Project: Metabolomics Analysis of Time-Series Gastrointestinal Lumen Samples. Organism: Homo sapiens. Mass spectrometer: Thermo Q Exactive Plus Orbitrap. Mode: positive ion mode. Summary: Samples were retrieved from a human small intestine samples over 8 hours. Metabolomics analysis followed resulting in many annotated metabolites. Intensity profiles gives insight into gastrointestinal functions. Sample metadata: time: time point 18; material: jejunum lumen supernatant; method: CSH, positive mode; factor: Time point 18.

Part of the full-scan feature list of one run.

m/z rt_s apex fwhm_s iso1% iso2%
806.0618 307 1.7e5 2 - -
774.0707 307 3.3e5 5 - -
816.6263 307 3.0e5 7 - -
803.6124 307 2.7e5 3 - -
896.5411 307 1.6e5 4 - -
791.0518 307 1.5e5 4 - -
195.1352 307 1.5e5 3 - -
769.5624 308 6.4e5 3 75 -
189.8958 308 6.1e5 3 - -
179.6457 308 5.2e5 4 - -
796.5292 308 4.7e5 5 - -
758.1892 308 4.4e5 3 26 -
756.5537 308 3.3e5 5 68 -
1152.3534 308 3.1e5 4 122 -
794.0589 308 3.0e5 4 - -
179.6507 308 3.0e5 4 - -
1518.6315 308 3.0e5 2 162 -
1565.1281 308 2.9e5 5 89 -
1159.3386 308 2.9e5 2 131 -
1186.8473 308 2.8e5 2 - -
798.5354 308 2.5e5 4 - -
1172.8404 308 2.3e5 3 145 -
799.5346 308 2.3e5 3 - -
1498.6433 308 2.2e5 3 - -
862.0461 308 2.0e5 4 - -
190.1414 308 1.9e5 3 - -
774.5718 308 1.5e5 4 - -
190.1459 308 1.2e5 3 - -
802.5510 308 1.2e5 5 - -
1182.3377 308 9.7e4 3 - -
179.8970 308 9.1e4 4 - -
749.0749 308 5.1e5 4 110 -
1098.3705 308 4.4e5 4 74 -
1435.1820 308 4.0e5 2 - -
838.5123 308 3.4e5 6 - -
828.5547 308 2.3e5 4 - -
1127.8525 308 1.9e5 3 107 -
1477.6556 308 1.8e5 2 148 -
802.6094 309 4.2e5 5 - -
717.2432 309 2.6e5 3 32 -
721.6045 309 3.6e5 4 - -
623.3885 309 2.7e5 4 - -
167.1548 309 2.2e5 2 - -
750.0765 309 2.2e5 3 - -
125.0002 309 2.1e5 4 - -
1147.8371 309 1.9e5 3 113 -
1097.8694 310 3.8e5 3 - -
742.5840 310 3.2e5 4 - -
808.0656 310 2.6e5 3 - -
828.0523 310 2.5e5 4 - -
755.5497 310 6.0e5 5 - -
797.5322 310 5.0e5 6 - -
773.5711 310 3.5e5 5 - -
768.5548 310 2.7e5 2 58 -
1131.8660 310 2.5e5 3 103 -
1524.1530 310 2.1e5 5 - -
766.5561 310 2.0e5 2 - -
184.8906 310 1.9e5 4 - -
1186.3468 310 1.9e5 3 - -
943.5398 310 1.8e5 4 - -
839.5152 310 1.5e5 5 - -
184.8951 310 1.2e5 5 - -
817.6291 310 9.8e4 2 - -
820.5880 310 2.0e5 3 - -
741.0809 310 1.6e5 4 - -
232.1149 310 1.2e5 34 - -
875.5542 311 3.5e5 5 50 -
773.0723 311 2.3e5 2 - -
841.5586 311 2.3e5 2 - -
198.1775 311 2.7e5 6 - -
865.5277 311 2.6e5 7 - -
198.1967 312 1.2e5 5 - -
435.3234 313 4.9e5 23 - -
449.3391 313 2.6e5 21 - -
742.5387 313 1.5e5 4 - -
214.0285 313 1.4e5 3 - -
722.5631 313 1.2e5 2 - -
196.1805 314 1.7e5 5 - -
215.1058 314 1.1e5 4 - -
198.2368 314 9.1e4 11 - -
214.0680 314 1.8e5 4 - -
158.0351 314 1.3e5 9 - -
196.2220 314 9.3e4 4 - -
178.1234 315 1.4e5 4 - -
694.4991 315 4.3e5 3 46 -
708.5141 315 3.7e5 3 44 -
652.4520 315 2.6e5 4 - -
673.5457 315 2.2e5 2 45 -
607.3936 315 2.0e5 3 43 -
586.4412 315 1.9e5 3 60 -
624.4203 315 1.3e5 3 - -
631.4992 315 1.3e5 3 - -
230.1414 315 9.0e4 5 - -
687.5617 316 2.0e5 3 - -
424.8983 316 1.5e5 3 - -
640.5901 316 2.7e5 5 53 -
214.1132 316 1.5e5 4 - -
196.1807 317 1.6e5 6 - -
158.1909 317 1.1e5 17 - -
768.5549 318 2.3e5 3 58 -
942.5465 318 1.8e5 4 65 -
196.1435 318 1.7e5 5 - -
807.0714 318 1.5e5 4 - -
822.5440 318 1.5e5 3 54 -
864.5296 318 1.4e5 5 - -
164.1369 318 1.0e5 4 - -
196.1491 318 1.0e5 4 - -
195.1864 318 9.7e4 2 - -
196.3945 318 9.2e4 4 - -
585.3577 318 3.2e5 4 48 -
959.6625 318 2.2e5 4 - -
196.1621 318 1.5e5 19 - -
305.1401 318 1.5e5 3 - -
159.0272 318 1.4e5 15 - -
605.4551 318 1.3e5 3 - -
186.2225 318 1.2e5 7 - -
1116.7815 318 1.0e5 2 - -
634.5069 319 6.1e5 3 40 7
648.5228 319 4.2e5 3 47 -
591.4389 319 1.9e5 3 - -
304.1788 319 1.8e5 4 - -
196.2198 319 1.1e5 9 - -
620.4909 319 1.1e5 3 - -
297.2631 320 1.5e5 6 - -
960.6657 320 1.3e5 4 - -
196.1192 320 1.1e5 3 - -
410.8580 321 1.1e5 2 - -
124.0874 321 1.3e5 3 - -
220.0518 321 1.3e5 8 - -
158.0197 321 1.0e5 12 - -
796.5882 322 3.7e5 4 47 -
900.5750 322 9.7e4 3 - -
214.1061 322 4.5e5 59 - -
338.3431 322 2.9e5 53 - -
488.8743 322 1.7e5 11 - -
336.2522 322 1.6e5 12 - -
804.5503 322 1.5e5 5 - -
178.1346 322 1.1e5 2 - -
794.5701 322 1.0e5 3 - -
214.0354 322 6.1e5 3 - -
198.1775 322 2.8e5 40 - -
318.2417 322 1.8e5 12 - -
832.5854 322 1.5e5 4 52 -
186.2224 322 1.4e5 4 - -
546.4882 322 1.1e5 3 - -
131.1628 323 6.4e5 5 - -
214.0679 323 2.5e5 5 - -
214.1170 323 2.4e5 4 - -
278.8944 323 1.6e5 10 - -
211.1943 323 9.4e4 6 - -
214.1451 323 5.7e5 2 - -
424.8983 323 1.9e5 11 - -
196.1598 323 1.6e5 19 - -
422.8833 323 9.0e4 5 - -
214.1095 324 2.8e5 17 - -
803.5468 324 2.2e5 11 - -
196.1808 324 1.8e5 6 - -
198.1967 324 1.5e5 7 - -
158.0352 324 1.2e5 16 - -
215.1058 324 1.1e5 11 - -
415.2741 324 2.4e5 19 - -
598.8504 324 1.3e5 8 - -
334.2365 324 1.3e5 6 - -
225.2101 325 2.4e5 14 - -
141.1391 325 1.2e5 6 - -
469.3309 325 1.1e5 7 - -
140.9979 325 1.0e5 8 - -
462.8751 325 9.4e4 3 - -
362.9276 325 5.9e5 18 - -
142.0043 325 3.5e5 10 - -
472.9038 325 2.7e5 12 - -
297.2914 325 1.5e5 15 - -
768.5932 325 1.3e5 4 - -
556.8624 325 1.1e5 4 - -
218.1522 325 9.4e4 5 - -
288.9232 326 5.2e5 19 - -
320.2574 326 3.3e5 12 14 -
294.9401 326 2.0e5 19 - -
218.9207 326 1.7e5 6 - -
217.1057 326 1.5e5 12 - -
304.2622 326 9.6e4 5 - -
430.9153 326 5.2e5 12 - -
220.9351 326 2.5e5 19 - -
398.8991 326 1.6e5 9 - -
258.1507 326 1.4e5 11 - -
524.8456 326 1.1e5 6 - -
882.6101 326 1.1e5 4 - -
198.1345 326 9.7e4 19 - -
214.1457 327 6.2e5 2 - -
214.0645 327 1.1e5 5 - -
773.5919 327 4.5e5 9 29 -
480.3973 327 2.2e5 18 - -
214.1130 327 1.6e5 9 - -
605.5529 327 1.3e5 3 - -
216.9235 328 4.3e5 13 - -
188.0548 328 3.3e5 54 - -
352.8990 328 2.6e5 19 - -
140.0688 328 1.6e5 4 - -
534.8746 328 1.4e5 8 - -
239.2256 328 1.3e5 12 - -
548.4698 328 1.1e5 7 - -
542.5436 328 9.3e4 6 - -
356.9107 328 2.5e5 19 - -
540.8914 328 2.4e5 11 - -
252.0467 328 1.4e5 10 - -
414.8702 328 1.2e5 9 - -
346.8822 328 1.2e5 9 - -
122.0969 328 1.1e5 3 - -
173.0792 328 1.0e5 4 - -
158.9647 328 2.6e5 20 - -
466.8868 328 1.6e5 12 - -
420.8866 329 2.7e5 13 - -
608.8790 329 2.0e5 9 - -
430.2451 329 1.9e5 11 - -
197.1682 329 9.9e4 21 - -
128.9540 329 9.8e4 2 - -
187.1269 329 9.4e4 18 - -
180.1602 329 1.5e5 13 - -
530.8626 329 1.2e5 10 - -
124.0874 329 1.1e5 2 - -
520.4382 329 9.6e4 4 - -
676.8667 329 9.3e4 2 - -
832.5866 329 9.2e4 6 - -
478.8458 329 9.1e4 8 - -
498.9033 330 1.2e5 3 - -
434.0185 330 9.4e4 1 - -
196.1819 330 1.7e5 5 - -
196.1213 330 9.5e4 6 - -
291.2441 331 1.1e5 7 - -
460.2712 331 1.1e5 7 - -
151.0971 331 2.0e5 14 - -
853.4754 331 9.8e4 5 - -
863.5036 332 3.8e5 6 52 -
343.3332 332 3.4e5 9 17 -
359.3281 332 2.3e5 6 - -
350.2555 332 2.0e5 11 - -
450.3595 332 1.6e5 12 - -
422.3281 332 1.5e5 10 - -
416.3747 332 1.4e5 3 - -
856.5867 332 1.3e5 3 70 -
357.3128 332 9.8e4 5 - -
931.4913 332 2.2e5 4 27 -
1181.7793 332 2.1e5 3 45 -
778.6104 332 1.8e5 1 - -
298.2753 332 1.5e5 6 - -
297.2632 332 1.3e5 9 - -
744.5928 332 1.1e5 2 - -
789.5006 332 1.0e5 3 - -
1216.2768 332 9.5e4 3 - -
1502.0945 333 6.1e5 3 81 32
852.6729 333 5.9e5 4 46 -
838.6571 333 4.8e5 4 47 -
1524.0779 333 2.6e5 4 100 49
279.1601 333 2.2e5 52 - -
759.5748 333 1.8e5 3 - -
1568.0401 333 1.7e5 3 - -
1546.0572 333 1.6e5 4 110 -
1519.1196 333 1.6e5 4 74 -
183.6399 333 1.4e5 3 - -
383.3648 333 1.3e5 3 - -
824.6404 333 1.2e5 3 - -
375.3231 333 1.0e5 3 - -
397.3803 333 1.0e5 5 - -
192.3922 333 9.7e4 4 - -
214.0359 333 5.1e5 10 - -
236.1685 333 4.7e5 5 - -
187.0582 333 2.4e5 24 - -
225.1969 333 1.6e5 6 - -
327.2910 333 1.6e5 4 - -
172.1338 333 1.3e5 3 - -
562.5215 333 1.2e5 2 - -
144.8849 333 1.1e5 5 - -
140.9978 333 9.5e4 8 - -
520.4744 334 6.1e5 3 39 -
341.3177 334 2.1e5 6 - -
144.8815 334 2.0e5 4 - -
196.1807 334 1.9e5 14 - -
294.2439 334 1.7e5 5 - -
718.5964 334 1.7e5 5 - -
576.5375 334 1.4e5 2 - -
448.3517 334 1.2e5 5 - -
198.2366 334 1.1e5 11 - -
192.1461 334 1.0e5 3 - -
465.3786 334 2.3e5 6 - -
494.4130 334 1.6e5 5 - -
1569.0423 334 1.4e5 4 - -
183.1945 334 1.3e5 3 - -
241.1744 334 2.3e5 6 - -
1264.8992 334 1.6e5 2 - -
1221.8324 334 1.5e5 4 - -
1278.9176 334 1.2e5 3 - -
1511.1331 335 3.2e5 3 105 53
447.3486 335 3.0e5 54 - -
475.4166 335 2.6e5 4 - -
1555.0952 335 2.5e5 3 88 -
1533.1113 335 2.1e5 3 - -
135.1021 336 5.7e5 37 - -
1199.7768 336 4.8e5 3 70 -
823.5377 336 1.6e5 2 - -
214.0631 336 1.5e5 10 - -
190.3942 337 6.4e5 5 - -
1520.1696 337 6.2e5 2 90 55
804.6260 337 5.2e5 5 57 -
190.3998 337 3.9e5 5 - -
184.0742 337 3.5e5 5 - -
1162.3612 337 3.2e5 3 155 -
760.9729 337 2.9e5 5 - -
816.5645 337 2.3e5 4 114 -
494.4122 337 1.9e5 2 - -
195.6392 337 1.8e5 3 - -
1169.3351 337 1.8e5 3 - -
766.4113 337 1.3e5 3 - -
754.8313 337 1.2e5 2 - -
195.6443 337 1.1e5 3 - -
190.6500 337 1.0e5 4 - -
771.5826 337 5.8e5 6 93 -
840.5289 337 4.2e5 4 56 51
214.1127 337 1.7e5 5 - -
315.2113 337 1.6e5 24 - -
812.0527 337 1.3e5 3 - -
918.5454 338 4.8e5 5 47 -
301.1956 338 1.8e5 25 - -
144.1752 338 1.5e5 4 - -
867.5488 338 1.4e5 3 - -
214.1454 338 6.3e5 10 - -
818.6415 338 4.6e5 5 49 -
986.5334 338 1.4e5 6 - -
142.0043 339 4.4e5 10 - -
884.5522 339 2.2e5 2 - -
213.2286 339 1.5e5 16 - -
214.9575 339 1.4e5 17 - -
795.5787 340 1.5e5 5 86 -
339.3466 340 9.5e4 7 - -
832.5866 340 6.1e5 4 60 18
900.5744 340 2.0e5 3 55 -
746.5722 340 1.8e5 6 49 -
214.1164 340 1.4e5 5 - -
522.5992 340 1.0e5 4 - -
449.3393 341 2.4e5 9 - -
210.0591 341 1.4e5 3 - -
385.3808 341 1.0e5 5 - -
877.5768 341 1.4e5 4 - -
158.0352 341 1.2e5 10 - -
563.4694 342 1.6e5 3 - -
214.1095 342 2.3e5 3 - -
153.1392 342 1.8e5 8 - -
836.6202 342 1.8e5 5 57 -
200.1927 342 1.7e5 44 - -
198.1965 342 1.4e5 19 - -
178.1345 342 1.2e5 4 - -
214.0309 343 5.4e5 1 - -
560.5039 343 3.5e5 4 44 -
538.5216 343 3.4e5 4 42 -
608.5272 343 1.2e5 4 - -
520.5114 343 1.1e5 3 - -
239.1497 343 9.6e4 3 - -
214.0679 343 1.8e5 9 - -
130.1617 343 1.2e5 23 - -
131.1629 344 6.4e5 9 - -
196.1220 344 9.3e4 5 - -
214.0646 345 1.5e5 2 - -
422.3281 345 9.8e4 18 - -
196.1801 345 1.6e5 10 - -
748.5884 346 4.6e5 5 53 10
214.1257 346 9.8e4 6 - -
876.5737 346 3.9e5 9 62 10
809.0875 346 9.6e4 2 - -
196.2221 346 9.3e4 6 - -
196.6478 346 9.1e4 6 - -
944.5622 347 1.0e5 3 - -
214.1162 347 1.1e5 4 - -
260.1524 347 9.5e4 2 - -
237.0771 347 1.3e5 13 - -
180.1026 347 1.3e5 4 - -
866.5446 347 1.0e5 5 - -
225.2101 348 2.4e5 20 - -
211.1944 349 1.3e5 14 - -
302.1417 349 1.2e5 4 - -
164.1369 349 1.2e5 2 - -
745.6249 349 1.1e5 4 - -
283.2756 349 2.2e5 23 - -
214.0642 349 1.4e5 4 - -
196.1620 349 1.3e5 20 - -
214.1095 350 2.5e5 10 - -
216.9235 350 4.7e5 22 - -
334.2365 350 1.4e5 4 - -
198.1945 350 9.6e4 12 - -
220.9351 351 2.5e5 23 - -
346.8821 351 1.3e5 14 - -
936.7522 351 1.8e5 3 44 -
942.7123 351 1.8e5 7 - -
397.3802 351 9.1e4 4 - -
720.5145 352 4.9e5 4 47 18
294.9400 352 2.8e5 22 - -
398.8990 352 1.5e5 8 - -
675.4561 352 1.4e5 4 - -
173.0791 352 1.3e5 7 - -
762.5612 352 5.6e5 3 60 18
776.5771 352 5.1e5 3 50 9
692.4827 352 4.3e5 4 51 -
